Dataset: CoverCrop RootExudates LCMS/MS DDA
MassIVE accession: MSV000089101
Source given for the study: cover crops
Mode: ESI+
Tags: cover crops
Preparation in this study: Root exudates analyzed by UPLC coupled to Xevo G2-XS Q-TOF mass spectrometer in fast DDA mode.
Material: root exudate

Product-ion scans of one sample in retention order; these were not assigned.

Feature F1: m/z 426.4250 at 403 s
100.1193 ... 27% / 112.1201 ... 9% / 114.0926 ... 100% / 115.0866 ... 11% / 115.0939 ... 15% / 117.0938 ... 9% / 119.0445 ... 10% / 132.1034 ... 13% / 142.1240 ... 12% / 149.0996 ... 10% / 155.1302 ... 11% / 161.0622 ... 12% / 166.0965 ... 10% / 196.1711 ... 21% / 202.0647 ... 11% / 209.1648 ... 15% / 210.1079 ... 12% / 215.1052 ... 9% / 219.1517 ... 12% / 220.1856 ... 29% / 227.1832 ... 10% / 228.1638 ... 9% / 246.2206 ... 9% / 289.1536 ... 11% / 292.1208 ... 16% / 296.2360 ... 12% / 300.1568 ... 12% / 312.0983 ... 13% / 322.0922 ... 14% / 323.2897 ... 10% / 326.2809 ... 11% / 328.1826 ... 24% / 381.2346 ... 9% / 385.2039 ... 12% / 409.2828 ... 14% / 418.3481 ... 12%

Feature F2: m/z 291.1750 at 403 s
70.0297 ... 4% / 80.0621 ... 6% / 82.0226 ... 5% / 82.0307 ... 7% / 82.0361 ... 14% / 83.0861 ... 5% / 91.0529 ... 7% / 95.0876 ... 6% / 105.0317 ... 9% / 110.1073 ... 5% / 111.0085 ... 4% / 115.0511 ... 5% / 117.0706 ... 5% / 117.0791 ... 11% / 119.0829 ... 5% / 119.0899 ... 5% / 119.0978 ... 7% / 127.0527 ... 100% / 128.0610 ... 5% / 131.0578 ... 6% / 135.0806 ... 5% / 143.0917 ... 7% / 146.0959 ... 6% / 147.0800 ... 4% / 147.0928 ... 6% / 152.1045 ... 25% / 164.1084 ... 72% / 175.1055 ... 4% / 192.1041 ... 11% / 195.1179 ... 6% / 207.1541 ... 8% / 209.1301 ... 93% / 210.1277 ... 12% / 245.1078 ... 5% / 251.1660 ... 8% / 260.1060 ... 5%

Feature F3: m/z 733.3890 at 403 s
99.0494 ... 1% / 133.0927 ... 1% / 136.0852 ... 1% / 146.0580 ... 1% / 177.1139 ... 1% / 221.1420 ... 1% / 223.1098 ... 1% / 265.1106 ... 1% / 321.2337 ... 1% / 368.9581 ... 1% / 379.2080 ... 1% / 434.2215 ... 1% / 544.6558 ... 1% / 556.1348 ... 1% / 565.1793 ... 1% / 584.8105 ... 1% / 599.3005 ... 1% / 614.2457 ... 1% / 625.3719 ... 1% / 632.4579 ... 1% / 640.2745 ... 1% / 652.2945 ... 1% / 662.9792 ... 1% / 663.3890 ... 1% / 679.2062 ... 1% / 690.1965 ... 1% / 716.2838 ... 1% / 733.3966 ... 100%

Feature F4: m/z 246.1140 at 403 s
79.0541 ... 25% / 91.0524 ... 22% / 93.0334 ... 17% / 107.0885 ... 18% / 115.0595 ... 18% / 120.0225 ... 14% / 122.0969 ... 21% / 124.0852 ... 100% / 124.0942 ... 18% / 129.0666 ... 15% / 130.0850 ... 22% / 135.0755 ... 26% / 135.1125 ... 14% / 141.0728 ... 19% / 141.0790 ... 22% / 142.0714 ... 15% / 143.0883 ... 28% / 146.0634 ... 38% / 146.0708 ... 19% / 148.0920 ... 22% / 157.1000 ... 19% / 161.1242 ... 34% / 163.0961 ... 16% / 164.0728 ... 24% / 172.0877 ... 21% / 173.0266 ... 15% / 184.0866 ... 30% / 188.1445 ... 16% / 190.0799 ... 26% / 191.0809 ... 18% / 203.0742 ... 16% / 204.0972 ... 15% / 216.1735 ... 30% / 218.0974 ... 17% / 231.0698 ... 22% / 232.1094 ... 27%

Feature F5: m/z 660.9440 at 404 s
135.0839 ... 37% / 261.1674 ... 39% / 310.1016 ... 47% / 325.1233 ... 66% / 393.1262 ... 100% / 422.1980 ... 67% / 438.2727 ... 49% / 439.0967 ... 64% / 445.1956 ... 53% / 466.2003 ... 49% / 467.3257 ... 46% / 472.2967 ... 47% / 478.2930 ... 47% / 490.2162 ... 49% / 504.2823 ... 49% / 517.8964 ... 47% / 526.2037 ... 37% / 528.2352 ... 37% / 530.1877 ... 71% / 538.1033 ... 51% / 555.2170 ... 86% / 566.2328 ... 57% / 593.1956 ... 41% / 593.8148 ... 40% / 597.4352 ... 37% / 599.3887 ... 41% / 616.2692 ... 40% / 618.3475 ... 39% / 621.7031 ... 81% / 635.2452 ... 49% / 643.1273 ... 39% / 643.2896 ... 70% / 644.2455 ... 60% / 653.7754 ... 79%

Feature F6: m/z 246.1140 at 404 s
91.0619 ... 24% / 109.1058 ... 16% / 110.1018 ... 16% / 117.0516 ... 16% / 119.0856 ... 35% / 120.0800 ... 15% / 124.0851 ... 61% / 124.0923 ... 100% / 131.0858 ... 33% / 133.0341 ... 16% / 133.0735 ... 19% / 134.1029 ... 34% / 135.0468 ... 23% / 136.1212 ... 25% / 138.1033 ... 24% / 139.1176 ... 35% / 141.0689 ... 23% / 147.1061 ... 18% / 156.0770 ... 18% / 160.1090 ... 30% / 161.1263 ... 28% / 162.1340 ... 18% / 171.1182 ... 49% / 173.0005 ... 16% / 173.0903 ... 28% / 176.0609 ... 25% / 190.0716 ... 20% / 201.0813 ... 19% / 203.0293 ... 17% / 203.0876 ... 34% / 203.1483 ... 28% / 204.0836 ... 63% / 217.0950 ... 18% / 219.0787 ... 17% / 231.1158 ... 19% / 232.1147 ... 16%

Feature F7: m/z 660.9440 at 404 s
117.0892 ... 34% / 118.0793 ... 37% / 174.0268 ... 29% / 204.7932 ... 34% / 232.1145 ... 39% / 312.7563 ... 29% / 338.1777 ... 28% / 378.2744 ... 37% / 396.1422 ... 32% / 399.0588 ... 36% / 399.2982 ... 67% / 408.1807 ... 43% / 442.2685 ... 34% / 453.0316 ... 27% / 482.7000 ... 41% / 483.3725 ... 30% / 486.1070 ... 30% / 512.4680 ... 64% / 527.8278 ... 39% / 533.3867 ... 27% / 561.1982 ... 38% / 562.0141 ... 34% / 562.0778 ... 34% / 563.2980 ... 28% / 578.2938 ... 33% / 599.2543 ... 29% / 604.8599 ... 100% / 618.2131 ... 38% / 618.3955 ... 35% / 643.2454 ... 35% / 652.3688 ... 40% / 659.3102 ... 34%

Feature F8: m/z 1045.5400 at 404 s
163.0638 ... 12% / 201.1640 ... 2% / 243.2219 ... 3% / 297.2549 ... 2% / 321.0711 ... 2% / 321.0849 ... 4% / 325.1250 ... 5% / 339.0928 ... 5% / 365.3324 ... 2% / 405.3535 ... 12% / 405.3906 ... 2% / 406.3601 ... 3% / 407.3849 ... 4% / 423.3626 ... 100% / 423.3840 ... 16% / 424.3661 ... 29% / 501.1490 ... 4% / 509.3581 ... 4% / 527.3778 ... 18% / 529.3967 ... 2% / 581.3795 ... 15% / 581.4033 ... 8% / 582.3783 ... 5% / 582.3976 ... 5% / 599.3967 ... 11% / 650.1785 ... 2% / 671.3744 ... 2% / 703.4082 ... 7% / 703.4446 ... 2% / 704.4100 ... 3% / 868.5571 ... 2% / 883.4795 ... 2% / 884.5225 ... 2% / 1024.5150 ... 3% / 1038.2673 ... 3% / 1045.5275 ... 3%

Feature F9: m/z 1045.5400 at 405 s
97.0329 ... 5% / 163.0562 ... 4% / 163.0651 ... 10% / 177.0367 ... 4% / 257.2170 ... 8% / 303.0738 ... 4% / 321.0889 ... 6% / 325.1160 ... 10% / 326.1127 ... 4% / 405.3462 ... 10% / 405.3586 ... 6% / 423.3622 ... 100% / 424.3543 ... 17% / 424.3760 ... 16% / 425.3774 ... 6% / 509.3607 ... 3% / 527.3616 ... 4% / 527.3798 ... 7% / 528.3800 ... 5% / 545.3712 ... 3% / 571.2231 ... 4% / 581.3901 ... 51% / 582.3929 ... 18% / 599.3901 ... 8% / 599.4092 ... 6% / 600.4027 ... 10% / 704.3981 ... 8% / 704.4246 ... 4% / 721.4257 ... 5% / 722.4448 ... 7% / 832.2886 ... 4% / 840.2341 ... 8% / 883.4515 ... 4% / 1035.3241 ... 4% / 1043.0337 ... 4% / 1045.5339 ... 4%

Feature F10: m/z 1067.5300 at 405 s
146.0545 ... 73% / 216.1283 ... 49% / 291.1507 ... 49% / 299.1144 ... 92% / 407.3668 ... 61% / 425.3886 ... 49% / 551.3828 ... 49% / 593.4202 ... 45% / 631.2489 ... 45% / 668.1355 ... 71% / 719.0278 ... 45% / 751.2503 ... 43% / 753.5361 ... 67% / 778.4485 ... 47% / 778.9929 ... 43% / 780.1687 ... 45% / 815.1822 ... 43% / 820.1259 ... 47% / 830.3508 ... 65% / 887.4292 ... 49% / 976.2277 ... 84% / 1002.0239 ... 59% / 1010.2540 ... 100% / 1018.4250 ... 94% / 1023.5119 ... 55% / 1026.4510 ... 43% / 1027.4460 ... 43% / 1033.2083 ... 43% / 1033.3752 ... 71% / 1041.2994 ... 65% / 1049.4058 ... 61% / 1049.8060 ... 53% / 1051.8470 ... 53% / 1058.8430 ... 49% / 1060.5303 ... 47% / 1065.5010 ... 61%

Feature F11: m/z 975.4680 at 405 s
325.2134 ... 1% / 355.1974 ... 1% / 412.2115 ... 1% / 440.3704 ... 1% / 477.3281 ... 1% / 521.0844 ... 1% / 521.1120 ... 2% / 521.1553 ... 1% / 653.3671 ... 19% / 654.3469 ... 1% / 654.3751 ... 4% / 654.3932 ... 2% / 693.2109 ... 1% / 792.2175 ... 1% / 795.4003 ... 1% / 825.2059 ... 1% / 838.3128 ... 1% / 920.6479 ... 1% / 943.4706 ... 1% / 952.0571 ... 1% / 965.0274 ... 1% / 971.9830 ... 1% / 975.4579 ... 100%

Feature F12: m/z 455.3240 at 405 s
107.0860 ... 32% / 109.1036 ... 31% / 133.1089 ... 27% / 135.1122 ... 24% / 135.1219 ... 39% / 147.1166 ... 24% / 159.1280 ... 38% / 161.1338 ... 26% / 175.1456 ... 24% / 177.1341 ... 44% / 177.1664 ... 53% / 179.0692 ... 34% / 181.1139 ... 32% / 185.1362 ... 38% / 187.1453 ... 33% / 189.1685 ... 44% / 199.1545 ... 33% / 215.0522 ... 32% / 215.1823 ... 32% / 227.1798 ... 26% / 247.1711 ... 100% / 288.1410 ... 47% / 292.1411 ... 26% / 338.0712 ... 41% / 339.1470 ... 37% / 339.1646 ... 47% / 340.1764 ... 33% / 357.2153 ... 26% / 369.1991 ... 52% / 374.2664 ... 28% / 409.3588 ... 22% / 419.3306 ... 54% / 425.3455 ... 23% / 437.3308 ... 24% / 437.3502 ... 86% / 437.3723 ... 62%
